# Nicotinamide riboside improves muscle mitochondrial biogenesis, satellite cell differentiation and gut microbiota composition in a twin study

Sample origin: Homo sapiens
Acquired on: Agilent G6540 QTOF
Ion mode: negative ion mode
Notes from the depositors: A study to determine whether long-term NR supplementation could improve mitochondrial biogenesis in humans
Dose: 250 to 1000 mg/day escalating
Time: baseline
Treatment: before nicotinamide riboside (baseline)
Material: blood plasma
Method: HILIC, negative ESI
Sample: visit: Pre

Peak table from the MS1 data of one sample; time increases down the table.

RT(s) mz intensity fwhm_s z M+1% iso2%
88 529.000 9.1e2 18 - - -
88 787.005 8.6e2 53 - - -
89 288.994 1.1e3 15 - - -
89 392.991 1.1e3 28 - - -
89 543.001 1.1e3 8 - - -
89 446.999 1.1e3 5 - - -
89 430.996 1.1e3 13 - - -
89 461.000 1.0e3 24 - - -
89 763.001 9.7e2 27 - - -
89 707.002 9.7e2 12 - - -
89 360.988 9.3e2 9 - - -
89 404.992 9.1e2 7 - - -
89 531.001 9.1e2 4 - - -
89 546.219 1.2e3 2 - - -
89 484.995 1.2e3 20 - - -
89 671.000 1.0e3 36 - - -
89 352.991 9.3e2 17 - - -
89 340.995 9.2e2 7 - - -
89 348.998 9.0e2 16 - - -
89 607.000 8.9e2 29 - - -
89 624.991 8.8e2 7 - - -
90 422.996 1.2e3 12 - - -
90 474.994 1.2e3 19 - - -
90 312.991 1.1e3 6 - - -
90 394.990 9.8e2 6 - - -
90 526.997 9.6e2 4 - - -
90 634.998 9.4e2 14 - - -
90 733.007 8.9e2 33 - - -
90 362.994 8.6e2 17 - - -
90 781.005 8.3e2 8 - - -
90 582.993 1.3e3 7 - - -
90 294.690 1.2e3 3 - - -
90 677.000 1.1e3 68 - - -
90 180.828 1.0e3 2 - - -
90 78.919 1.0e3 4 - - -
90 424.990 1.0e3 5 - - -
90 719.004 9.3e2 44 - - -
90 699.000 9.3e2 42 - - -
90 224.762 9.1e2 5 - - -
90 823.011 9.1e2 15 - - -
90 566.995 9.0e2 5 - - -
90 668.999 8.5e2 25 - - -
91 222.765 1.2e3 4 - - -
91 552.997 1.2e3 28 - - -
91 727.002 1.1e3 15 - - -
91 687.001 1.1e3 31 - - -
91 398.997 1.1e3 29 - - -
91 456.996 1.1e3 21 - - -
91 558.999 1.0e3 24 - - -
91 468.999 9.9e2 6 - - -
91 639.002 9.6e2 5 - - -
91 696.999 9.5e2 9 - - -
91 681.001 9.3e2 36 - - -
91 521.004 9.1e2 6 - - -
91 805.004 8.4e2 20 - - -
92 418.996 1.2e3 7 - - -
92 556.997 1.1e3 27 - - -
92 664.997 9.9e2 7 - - -
92 487.000 9.7e2 15 - - -
92 510.996 9.5e2 10 - - -
92 478.992 8.9e2 4 - - -
92 759.005 8.8e2 26 - - -
92 282.998 8.7e2 20 - - -
92 530.997 1.2e3 18 - - -
92 464.999 9.9e2 19 - - -
92 713.004 9.4e2 18 - - -
92 625.005 9.0e2 9 - - -
92 688.999 8.4e2 14 - - -
93 416.992 9.4e2 10 - - -
93 414.996 9.3e2 19 - - -
93 751.005 9.2e2 41 - - -
93 648.993 9.0e2 6 - - -
93 593.003 8.9e2 25 - - -
93 811.008 8.9e2 19 - - -
93 851.010 8.6e2 12 - - -
93 906.999 8.5e2 18 - - -
93 833.005 8.3e2 7 - - -
93 633.001 1.1e3 16 - - -
93 520.994 9.9e2 22 - - -
93 766.998 8.9e2 16 - - -
94 338.997 1.1e3 26 - - -
94 807.000 1.0e3 27 - - -
94 675.004 1.0e3 7 - - -
95 208.984 8.9e2 5 - - -
95 594.998 8.7e2 3 - - -
95 478.995 1.1e3 8 - - -
95 344.983 1.0e3 13 - - -
95 752.999 9.3e2 24 - - -
95 638.995 9.1e2 6 - - -
95 673.000 9.0e2 22 - - -
95 460.991 8.8e2 8 - - -
95 360.995 8.4e2 8 - - -
96 354.988 1.1e3 23 - - -
96 386.992 1.0e3 16 - - -
96 424.996 9.6e2 12 - - -
96 649.000 9.5e2 17 - - -
96 616.992 9.1e2 4 - - -
96 557.002 8.4e2 6 - - -
96 524.279 8.2e2 2 - - -
96 192.991 8.9e2 32 - - -
96 453.000 8.9e2 3 - - -
97 511.004 1.2e3 4 - - -
97 316.989 1.1e3 20 - - -
97 761.008 8.9e2 17 - - -
98 685.005 1.1e3 30 - - -
98 610.999 1.0e3 53 - - -
98 480.992 9.9e2 6 - - -
98 434.998 1.2e3 34 - - -
98 458.992 9.7e2 12 - - -
99 601.001 1.1e3 2 - - -
99 470.995 1.1e3 16 - - -
99 831.006 9.2e2 31 - - -
99 474.994 8.9e2 7 - - -
100 314.990 1.2e3 8 - - -
100 324.994 9.0e2 12 - - -
100 510.993 8.1e2 3 - - -
100 500.988 1.0e3 4 - - -
100 695.006 1.0e3 8 - - -
100 590.996 9.8e2 9 - - -
100 526.990 9.7e2 6 - - -
100 380.045 9.4e2 3 - - -
100 630.993 8.4e2 11 - - -
100 250.995 8.4e2 11 - - -
101 416.997 1.2e3 38 - - -
101 468.991 1.2e3 4 - - -
101 374.990 1.1e3 5 - - -
101 226.993 1.1e3 13 - - -
101 438.995 1.1e3 26 - - -
101 388.993 1.0e3 10 - - -
101 504.999 1.0e3 12 - - -
101 514.995 1.0e3 9 - - -
101 498.998 9.6e2 14 - - -
101 366.995 1.2e3 21 - - -
101 359.070 1.1e3 2 - - -
101 581.005 1.1e3 12 - - -
101 291.084 9.7e2 2 - - -
101 600.990 9.7e2 7 - - -
101 512.999 9.5e2 18 - - -
101 542.996 9.1e2 15 - - -
101 466.991 8.9e2 6 - - -
102 464.992 1.1e3 4 - - -
102 644.999 9.7e2 50 - - -
102 571.001 9.6e2 5 - - -
102 613.004 9.4e2 28 - - -
102 460.998 8.2e2 2 - - -
103 515.000 1.0e3 10 - - -
103 296.995 9.6e2 6 - - -
103 797.009 8.6e2 9 - - -
103 454.991 8.5e2 6 - - -
103 402.996 8.5e2 7 - - -
103 888.998 8.1e2 15 - - -
103 454.997 1.1e3 23 - - -
103 394.990 1.0e3 24 - - -
103 508.999 9.8e2 2 - - -
103 282.999 8.8e2 6 - - -
103 380.999 8.6e2 6 - - -
103 625.001 8.4e2 26 - - -
104 537.000 1.1e3 18 - - -
104 574.996 1.1e3 29 - - -
104 540.997 1.0e3 10 - - -
104 791.004 9.9e2 23 - - -
104 476.277 9.9e2 2 - - -
104 422.995 9.8e2 6 - - -
104 693.001 9.4e2 10 - - -
104 720.989 9.1e2 4 - - -
104 497.001 1.0e3 5 - - -
104 534.999 9.0e2 9 - - -
104 511.003 8.6e2 7 - - -
104 717.010 8.2e2 4 - - -
105 602.996 1.1e3 32 - - -
105 730.996 1.1e3 7 - - -
106 787.004 9.5e2 48 - - -
106 711.003 8.5e2 16 - - -
106 226.987 8.5e2 6 - - -
106 706.998 8.3e2 22 - - -
106 521.000 1.1e3 10 - - -
106 679.003 9.8e2 24 - - -
106 465.001 9.0e2 5 - - -
106 371.000 8.8e2 4 - - -
106 250.992 8.1e2 8 - - -
107 731.003 1.1e3 20 - - -
107 697.002 1.0e3 18 - - -
107 262.995 9.8e2 9 - - -
107 452.992 9.3e2 4 - - -
107 743.004 8.6e2 17 - - -
107 298.993 8.5e2 5 - - -
107 474.997 1.1e3 12 - - -
107 578.998 1.1e3 13 - - -
107 396.999 9.6e2 5 - - -
107 588.996 9.2e2 32 - - -
108 538.997 1.2e3 31 - - -
108 450.989 9.8e2 13 - - -
108 306.999 9.8e2 10 - - -
108 432.993 9.6e2 5 - - -
108 669.008 9.4e2 7 - - -
108 586.996 9.0e2 7 - - -
108 378.993 9.0e2 15 - - -
108 863.007 8.9e2 24 - - -
108 799.005 8.6e2 9 - - -
109 334.993 8.9e2 5 - - -
109 604.999 8.6e2 21 - - -
109 779.001 8.3e2 9 - - -
109 436.996 1.1e3 5 - - -
109 638.996 1.0e3 17 - - -
109 584.996 9.7e2 31 - - -
109 651.001 9.3e2 14 - - -
109 621.001 9.2e2 42 - - -
109 601.000 8.2e2 4 - - -
110 664.998 1.2e3 43 - - -
110 458.994 1.2e3 17 - - -
110 582.992 9.4e2 9 - - -
110 675.003 9.0e2 10 - - -
110 631.007 8.2e2 2 - - -
111 456.996 1.2e3 13 - - -
111 405.002 1.1e3 5 - - -
111 314.990 1.1e3 12 - - -
111 392.987 1.0e3 11 - - -
111 597.003 9.6e2 6 - - -
111 725.001 8.5e2 35 - - -
111 484.993 1.2e3 18 - - -
111 322.994 1.1e3 13 - - -
111 562.996 1.1e3 25 - - -
111 330.997 1.1e3 4 - - -
111 384.996 1.1e3 23 - - -
111 464.995 1.1e3 17 - - -
111 386.990 9.5e2 6 - - -
111 274.994 9.0e2 49 - - -
111 320.998 8.5e2 23 - - -
111 821.009 8.5e2 12 - - -
111 511.004 8.4e2 4 - - -
111 795.002 8.3e2 14 - - -
112 502.996 1.1e3 55 - - -
112 226.995 1.1e3 26 - - -
112 518.996 1.0e3 13 - - -
112 438.999 1.0e3 4 - - -
112 302.991 1.0e3 19 - - -
112 531.005 9.3e2 6 - - -
112 655.002 9.0e2 12 - - -
112 826.999 8.9e2 24 - - -
112 412.997 8.5e2 4 - - -
112 526.996 1.1e3 17 - - -
112 596.994 1.1e3 8 - - -
112 500.997 1.0e3 27 - - -
112 747.001 1.0e3 44 - - -
112 598.999 9.6e2 35 - - -
112 757.006 9.5e2 6 - - -
112 410.995 9.3e2 12 - - -
113 496.995 1.2e3 15 - - -
113 332.996 1.1e3 21 - - -
113 455.001 1.1e3 13 - - -
113 508.994 9.6e2 9 - - -
113 763.004 9.4e2 7 - - -
113 346.996 9.2e2 28 - - -
113 556.997 9.0e2 21 - - -
113 633.003 8.9e2 7 - - -
113 452.991 8.9e2 4 - - -
113 286.992 8.8e2 4 - - -
113 641.000 8.5e2 5 - - -
113 304.991 8.4e2 12 - - -
113 476.999 8.2e2 21 - - -
114 542.998 1.3e3 6 - - -
114 544.993 1.2e3 7 - - -
114 468.994 1.2e3 17 - - -
114 534.995 1.1e3 15 - - -
114 685.006 1.0e3 7 - - -
114 658.999 9.6e2 31 - - -
114 663.000 9.5e2 28 - - -
114 370.997 9.4e2 29 - - -
114 700.994 9.1e2 9 - - -
114 348.994 9.0e2 21 - - -
114 558.995 8.8e2 10 - - -
114 296.996 8.3e2 5 - - -
114 674.996 8.1e2 14 - - -
114 494.996 1.2e3 15 - - -
114 498.994 1.0e3 8 - - -
114 414.996 9.8e2 14 - - -
115 492.997 1.2e3 24 - - -
115 420.998 1.1e3 28 - - -
115 821.008 8.8e2 6 - - -
115 424.993 8.7e2 9 - - -
115 737.003 8.5e2 69 - - -
115 540.989 8.5e2 8 - - -
115 671.001 8.3e2 20 - - -
115 709.002 1.0e3 28 - - -
115 632.994 9.7e2 7 - - -
115 733.004 8.6e2 17 - - -
115 715.003 8.6e2 21 - - -
116 352.990 9.8e2 5 - - -
116 344.993 9.6e2 12 - - -
116 650.997 9.5e2 6 - - -
116 292.985 9.5e2 6 - - -
116 565.001 9.2e2 13 - - -
116 603.006 9.2e2 13 - - -
116 608.995 8.8e2 17 - - -
116 710.998 8.7e2 4 - - -
117 514.993 9.8e2 14 - - -
117 594.995 8.9e2 7 - - -
117 250.995 1.2e3 7 - - -
117 450.994 1.1e3 11 - - -
117 649.000 1.0e3 25 - - -
117 344.984 1.0e3 6 - - -
117 699.005 8.8e2 6 - - -
117 777.005 8.6e2 7 - - -
117 521.000 8.2e2 7 - - -
118 426.991 1.2e3 10 - - -
118 256.987 1.0e3 18 - - -
118 563.004 9.8e2 6 - - -
118 550.999 9.0e2 24 - - -
118 630.997 8.9e2 8 - - -
118 837.014 8.8e2 5 - - -
118 452.996 8.8e2 6 - - -
118 354.998 8.7e2 11 - - -
118 377.097 1.2e3 3 - - -
118 522.998 1.1e3 50 - - -
118 694.995 8.2e2 17 - - -
119 540.995 1.1e3 24 - - -
119 661.005 9.5e2 36 - - -
119 586.999 9.3e2 12 - - -
119 564.994 9.1e2 22 - - -
119 524.992 8.8e2 8 - - -
119 682.998 8.3e2 5 - - -
120 296.999 1.2e3 7 - - -
120 324.991 1.1e3 13 - - -
120 428.995 1.1e3 29 - - -
120 312.992 1.0e3 29 - - -
120 340.994 1.0e3 9 - - -
120 366.998 9.4e2 7 - - -
120 446.996 8.5e2 18 - - -
120 703.003 8.2e2 12 - - -
120 511.000 1.1e3 9 - - -
120 553.001 1.0e3 23 - - -
120 512.999 9.7e2 14 - - -
120 783.010 8.9e2 17 - - -
120 413.000 8.2e2 7 - - -
120 641.006 8.1e2 8 - - -
121 157.037 1.1e3 4 - - -
121 666.999 1.1e3 28 - - -
121 394.985 1.0e3 6 - - -
121 580.998 9.9e2 25 - - -
121 476.990 9.4e2 23 - - -
122 707.006 8.8e2 13 - - -
122 495.001 8.8e2 10 - - -
122 334.994 1.2e3 11 - - -
122 402.998 1.0e3 5 - - -
122 542.994 9.9e2 5 - - -
123 488.996 1.1e3 50 - - -
123 436.996 1.1e3 17 - - -
123 450.994 1.1e3 23 - - -
123 637.000 1.1e3 70 - - -
123 606.995 1.0e3 11 - - -
123 627.004 1.0e3 17 - - -
123 466.998 1.1e3 19 - - -
123 633.000 9.7e2 21 - - -
123 486.996 9.6e2 33 - - -
123 578.997 8.7e2 9 - - -
123 406.995 8.7e2 11 - - -
123 228.992 8.4e2 10 - - -
123 775.005 8.4e2 26 - - -
124 647.005 9.9e2 12 - - -
124 292.991 9.3e2 5 - - -
124 298.996 9.3e2 19 - - -
124 404.998 9.0e2 9 - - -
125 400.994 1.3e3 36 - - -
125 502.998 1.1e3 15 - - -
125 452.995 1.2e3 10 - - -
125 454.996 1.1e3 9 - - -
125 498.999 1.0e3 23 - - -
126 396.992 1.0e3 10 - - -
126 306.996 1.0e3 10 - - -
126 341.000 9.3e2 4 - - -
126 458.989 9.1e2 3 - - -
126 761.002 8.5e2 12 - - -
126 699.000 8.4e2 20 - - -
126 659.001 8.1e2 9 - - -
126 779.010 1.0e3 9 - - -
126 654.999 9.4e2 26 - - -
126 576.996 9.3e2 33 - - -
126 652.999 8.5e2 14 - - -
127 318.990 1.2e3 4 - - -
127 570.998 1.2e3 15 - - -
127 430.998 1.1e3 14 - - -
127 336.991 1.0e3 35 - - -
127 338.995 1.0e3 21 - - -
127 480.996 9.9e2 30 - - -
127 236.985 8.4e2 15 - - -
127 628.992 8.2e2 12 - - -
128 472.998 1.1e3 21 - - -
128 456.994 1.0e3 14 - - -
128 619.002 1.0e3 23 - - -
128 292.987 9.8e2 12 - - -
128 584.995 9.7e2 8 - - -
128 590.997 9.6e2 41 - - -
128 414.996 9.4e2 13 - - -
128 252.994 9.2e2 4 - - -
128 716.996 9.0e2 4 - - -
128 669.002 8.8e2 26 - - -
128 651.005 8.5e2 29 - - -
128 291.006 8.2e2 4 - - -
128 595.000 1.0e3 15 - - -
128 464.999 9.8e2 17 - - -
